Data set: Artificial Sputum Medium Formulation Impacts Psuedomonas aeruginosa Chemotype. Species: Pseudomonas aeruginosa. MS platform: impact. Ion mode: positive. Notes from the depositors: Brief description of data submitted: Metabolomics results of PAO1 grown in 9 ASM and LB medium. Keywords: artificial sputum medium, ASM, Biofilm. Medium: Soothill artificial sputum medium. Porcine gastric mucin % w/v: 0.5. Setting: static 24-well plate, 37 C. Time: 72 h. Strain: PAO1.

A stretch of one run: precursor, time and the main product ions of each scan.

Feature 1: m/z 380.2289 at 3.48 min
+++ (above 33% of base peak): 136.061
++ (8-33%): 137.065 / 152.055 / 211.063 / 348.206 / 380.226
+ (below 8%): 86.098 / 137.048 / 229.073 / 364.203

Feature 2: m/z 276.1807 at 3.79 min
+++ (above 33% of base peak): 136.061 / 258.147 / 276.181
++ (8-33%): 81.069 / 104.071 / 132.958 / 137.064 / 159.072 / 172.078 / 175.063 / 176.989 / 210.184 / 258.209
+ (below 8%): 68.051 / 92.025 / 98.977 / 99.046 / 119.030 / 119.042 / 130.063 / 132.047 / 137.045 / 158.077 / 173.079 / 181.066 / 184.166 / 185.090 / 187.075 / 192.178 / 193.122 / 200.099 / 204.972 / 208.108 / 216.103 / 246.096 / 260.166

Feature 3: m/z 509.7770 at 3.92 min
+++ (above 33% of base peak): 86.096 / 166.086 / 213.087 / 298.141 / 326.172
++ (8-33%): 115.038 / 120.082 / 121.081 / 125.094 / 136.063 / 149.059 / 152.063 / 167.086 / 183.115 / 185.095 / 201.123 / 214.092 / 226.183 / 229.117 / 253.151 / 259.087 / 265.156 / 275.067 / 298.174 / 316.145 / 317.158 / 327.175 / 333.154 / 401.243 / 465.157 / 497.296
+ (below 8%): 310.104 / 349.114 / 388.125 / 423.070 / 470.220

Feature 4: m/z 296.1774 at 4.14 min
+++ (above 33% of base peak): 136.061
++ (8-33%): 119.035 / 159.067
+ (below 8%): 129.082 / 129.106 / 136.932 / 137.062 / 143.091 / 147.121 / 178.121 / 210.086 / 220.172 / 284.182 / 288.184

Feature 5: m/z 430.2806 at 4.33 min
+++ (above 33% of base peak): 258.169 / 430.279
++ (8-33%): 166.124 / 168.137 / 172.133 / 184.133 / 186.148 / 210.147 / 240.159 / 259.173
+ (below 8%): 86.060 / 109.101 / 154.124 / 155.106 / 222.149

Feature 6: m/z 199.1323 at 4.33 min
+++ (above 33% of base peak): 98.975
++ (8-33%): 116.986
+ (below 8%): 74.095 / 79.054 / 81.072 / 107.076 / 144.956

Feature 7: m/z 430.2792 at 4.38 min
+++ (above 33% of base peak): 258.168 / 430.280
++ (8-33%): 166.122 / 184.132 / 186.147 / 240.159 / 259.172
+ (below 8%): 86.060 / 154.122 / 155.106 / 168.138 / 172.132 / 210.147

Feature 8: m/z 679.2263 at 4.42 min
+++ (above 33% of base peak): 350.099 / 352.114
++ (8-33%): 351.102 / 353.117

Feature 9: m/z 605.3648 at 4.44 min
+++ (above 33% of base peak): 470.311
++ (8-33%): 258.169 / 471.314
+ (below 8%): 298.200 / 472.313

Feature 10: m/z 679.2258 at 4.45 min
+++ (above 33% of base peak): 350.099 / 352.115
++ (8-33%): 351.103 / 353.117

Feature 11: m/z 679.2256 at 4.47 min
+++ (above 33% of base peak): 350.099 / 352.115
++ (8-33%): 351.102 / 353.119

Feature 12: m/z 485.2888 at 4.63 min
+++ (above 33% of base peak): 337.252 / 412.284
++ (8-33%): 158.080 / 199.147 / 209.131 / 213.162 / 227.142 / 319.241 / 338.254 / 413.285 / 430.294 / 470.288
+ (below 8%): 133.101 / 147.117 / 159.115 / 161.135 / 211.145 / 214.163 / 225.163 / 227.178 / 241.194 / 243.173 / 320.245 / 414.289 / 424.252 / 431.299 / 450.231 / 456.244 / 468.240

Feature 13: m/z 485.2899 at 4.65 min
+++ (above 33% of base peak): 337.252 / 412.284 / 413.286
++ (8-33%): 158.081 / 199.146 / 209.130 / 213.163 / 227.142 / 319.242 / 320.245 / 338.256 / 430.293 / 470.287
+ (below 8%): 159.117 / 183.114 / 211.147 / 227.179 / 229.158 / 241.194 / 293.229 / 295.243 / 431.301 / 456.249 / 468.246

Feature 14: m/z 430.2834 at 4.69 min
+++ (above 33% of base peak): 258.169 / 430.280
++ (8-33%): 155.107 / 166.121 / 172.132 / 184.132 / 186.150 / 240.160 / 259.173
+ (below 8%): 86.061 / 136.062 / 154.127 / 168.136 / 210.149 / 222.144 / 428.261 / 428.320

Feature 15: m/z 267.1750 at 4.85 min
+++ (above 33% of base peak): 136.062
++ (8-33%): 145.111
+ (below 8%): 95.086 / 137.067 / 144.103 / 166.116

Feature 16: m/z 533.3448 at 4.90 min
+++ (above 33% of base peak): 398.289
++ (8-33%): 226.178 / 258.172 / 399.292

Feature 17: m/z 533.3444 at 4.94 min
+++ (above 33% of base peak): 398.290
++ (8-33%): 226.177 / 399.294
+ (below 8%): 140.143 / 258.173 / 290.174 / 400.299

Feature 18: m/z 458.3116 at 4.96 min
+++ (above 33% of base peak): 258.170 / 286.200 / 458.310
++ (8-33%): 168.136 / 172.132 / 183.137 / 184.133 / 186.149 / 200.164 / 212.163 / 214.180 / 240.160 / 259.172 / 268.096 / 268.190 / 287.204 / 368.243
+ (below 8%): 86.061 / 91.056 / 95.087 / 123.089 / 132.068 / 150.137 / 155.118 / 164.105 / 166.125 / 169.120 / 173.137 / 182.152 / 194.153 / 210.149 / 222.147 / 224.162 / 241.168 / 270.174 / 384.079

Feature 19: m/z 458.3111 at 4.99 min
+++ (above 33% of base peak): 258.169 / 268.096 / 286.200 / 458.310
++ (8-33%): 86.061 / 119.083 / 135.084 / 166.122 / 175.120 / 182.156 / 184.132 / 212.164 / 214.183 / 229.165 / 240.160 / 250.183 / 259.174 / 268.188 / 269.098 / 287.207 / 314.069 / 368.245
+ (below 8%): 124.087 / 130.129 / 144.070 / 194.151 / 196.172 / 222.150 / 241.161 / 242.157 / 266.109 / 284.097 / 308.091 / 327.059 / 355.051 / 366.226

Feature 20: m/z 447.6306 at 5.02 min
+++ (above 33% of base peak): 268.096 / 305.080 / 314.085
++ (8-33%): 136.061 / 269.098 / 280.064 / 298.074 / 306.081
+ (below 8%): 281.068 / 316.085 / 342.065

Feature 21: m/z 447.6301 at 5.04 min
+++ (above 33% of base peak): 268.095 / 305.080 / 314.085
++ (8-33%): 152.055 / 269.099 / 280.063 / 298.073 / 324.054
+ (below 8%): 136.062 / 281.068 / 306.083 / 315.089 / 316.084 / 342.064

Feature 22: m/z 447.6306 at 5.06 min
+++ (above 33% of base peak): 268.096 / 305.080 / 314.085
++ (8-33%): 136.061 / 152.055 / 269.100 / 280.063 / 298.073 / 306.082 / 316.084 / 324.053
+ (below 8%): 281.066 / 299.077 / 304.099 / 342.066

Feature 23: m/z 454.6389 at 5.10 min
+++ (above 33% of base peak): 268.096 / 312.089 / 321.093
++ (8-33%): 269.100 / 280.064 / 311.107 / 313.092 / 356.081 / 398.091
+ (below 8%): 277.163 / 284.188 / 298.076 / 314.087 / 322.106 / 357.085

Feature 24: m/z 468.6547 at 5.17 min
+++ (above 33% of base peak): 319.096 / 328.104
++ (8-33%): 268.096 / 320.103
+ (below 8%): 136.060 / 184.130 / 258.173 / 312.089 / 321.092 / 322.104 / 330.101 / 370.096 / 371.105

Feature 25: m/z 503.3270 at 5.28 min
+++ (above 33% of base peak): 244.169 / 260.163
++ (8-33%): 245.172 / 261.167

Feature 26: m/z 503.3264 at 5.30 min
+++ (above 33% of base peak): 244.168 / 260.163
++ (8-33%): 245.171 / 261.166

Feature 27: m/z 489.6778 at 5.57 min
+++ (above 33% of base peak): 319.096 / 333.111 / 342.117
++ (8-33%): 268.096 / 305.081 / 314.086 / 328.101 / 334.115 / 489.677
+ (below 8%): 269.100 / 280.064 / 343.121

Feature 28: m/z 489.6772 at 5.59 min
+++ (above 33% of base peak): 319.095 / 333.111 / 342.116
++ (8-33%): 268.096 / 305.080 / 314.086 / 328.101 / 334.114 / 489.678
+ (below 8%): 280.064 / 343.120

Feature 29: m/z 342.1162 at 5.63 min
+++ (above 33% of base peak): 186.220 / 268.095 / 340.356
++ (8-33%): 184.206 / 200.200 / 212.107 / 269.097
+ (below 8%): 97.065 / 107.087 / 115.060 / 171.101 / 184.080 / 184.115 / 187.227 / 202.214 / 240.232 / 274.046 / 298.108 / 322.219 / 324.230 / 325.232 / 326.041 / 328.082 / 330.029 / 333.111

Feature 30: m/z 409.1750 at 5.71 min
+++ (above 33% of base peak): 409.176
+ (below 8%): 81.068 / 83.085 / 85.082 / 95.087 / 116.072 / 120.080 / 125.091 / 143.089 / 143.964 / 151.111 / 160.107 / 163.102 / 165.091 / 168.019 / 186.973 / 198.055 / 202.129 / 207.049 / 213.080 / 228.965 / 278.059 / 278.979 / 284.167 / 298.075 / 318.243 / 324.683 / 328.182 / 333.108 / 342.102 / 343.996 / 347.204 / 351.199 / 369.193 / 373.676 / 394.260

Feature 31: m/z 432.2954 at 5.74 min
+++ (above 33% of base peak): 136.061
++ (8-33%): 396.308 / 432.297
+ (below 8%): 133.066 / 137.063 / 366.297

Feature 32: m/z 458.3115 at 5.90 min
+++ (above 33% of base peak): 188.091 / 258.168 / 286.198 / 458.312
++ (8-33%): 109.103 / 136.061 / 140.072 / 155.105 / 166.122 / 168.137 / 170.079 / 172.130 / 184.071 / 184.133 / 186.148 / 187.107 / 210.147 / 212.165 / 214.181 / 238.176 / 241.179 / 259.173 / 268.192 / 272.183 / 273.190 / 316.121
+ (below 8%): 70.065 / 110.060 / 122.083 / 126.091 / 130.050 / 152.054 / 154.126 / 162.103 / 204.136 / 240.162

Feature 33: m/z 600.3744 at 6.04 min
+++ (above 33% of base peak): 240.158 / 428.264 / 600.374
++ (8-33%): 154.122 / 184.133 / 222.148 / 241.163 / 258.170 / 429.269
+ (below 8%): 97.103 / 135.115 / 166.122 / 172.131 / 186.146 / 223.152 / 259.174 / 260.165 / 410.254 / 412.267 / 430.271 / 466.355

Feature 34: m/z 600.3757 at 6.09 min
+++ (above 33% of base peak): 240.159 / 428.265 / 600.376
++ (8-33%): 133.087 / 172.131 / 177.112 / 222.148 / 241.165 / 258.167 / 429.269
+ (below 8%): 57.035 / 89.062 / 95.088 / 124.085 / 130.051 / 136.062 / 148.060 / 176.147 / 178.119 / 186.145 / 194.152 / 210.146 / 215.200 / 223.151 / 244.172 / 274.141 / 286.176 / 293.321 / 296.206 / 304.168 / 416.259 / 463.349 / 466.362 / 519.362 / 525.895 / 543.907

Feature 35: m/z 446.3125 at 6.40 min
+++ (above 33% of base peak): 136.061
++ (8-33%): 446.314
+ (below 8%): 137.063

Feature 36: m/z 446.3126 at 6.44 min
+++ (above 33% of base peak): 136.061
++ (8-33%): 446.312
+ (below 8%): 137.065 / 279.238

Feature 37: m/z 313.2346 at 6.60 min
+++ (above 33% of base peak): 159.068 / 268.098 / 313.234
++ (8-33%): 93.070 / 122.066 / 128.080 / 129.068 / 146.059 / 149.029 / 158.059 / 160.079 / 172.076 / 172.203 / 173.083 / 174.058 / 175.062 / 178.075 / 184.070 / 184.113 / 186.090 / 186.222 / 198.089 / 200.106 / 212.109 / 216.101 / 260.168 / 261.220 / 269.100 / 296.200
+ (below 8%): 98.973 / 117.060 / 121.099 / 132.091 / 156.085 / 162.057 / 188.069

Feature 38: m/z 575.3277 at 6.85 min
+++ (above 33% of base peak): 256.099
++ (8-33%): 124.087 / 257.103 / 279.232
+ (below 8%): 121.102 / 135.113 / 176.143 / 186.032 / 204.046 / 260.169 / 361.169 / 372.289 / 402.271 / 573.350

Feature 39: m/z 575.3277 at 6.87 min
+++ (above 33% of base peak): 256.100 / 260.165
++ (8-33%): 124.086 / 176.144 / 186.030 / 257.103 / 261.167 / 279.229 / 361.169 / 573.341
+ (below 8%): 81.069 / 95.086 / 125.097 / 184.070 / 246.151 / 251.238 / 261.221 / 262.170 / 310.110 / 324.127 / 362.176 / 387.277 / 405.286 / 575.328

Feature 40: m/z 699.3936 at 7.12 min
+++ (above 33% of base peak): 699.394
++ (8-33%): 184.072 / 315.104 / 407.276 / 503.246 / 553.335
+ (below 8%): 169.047 / 211.130 / 316.108 / 333.116 / 357.187 / 408.281 / 504.254 / 529.263 / 554.339
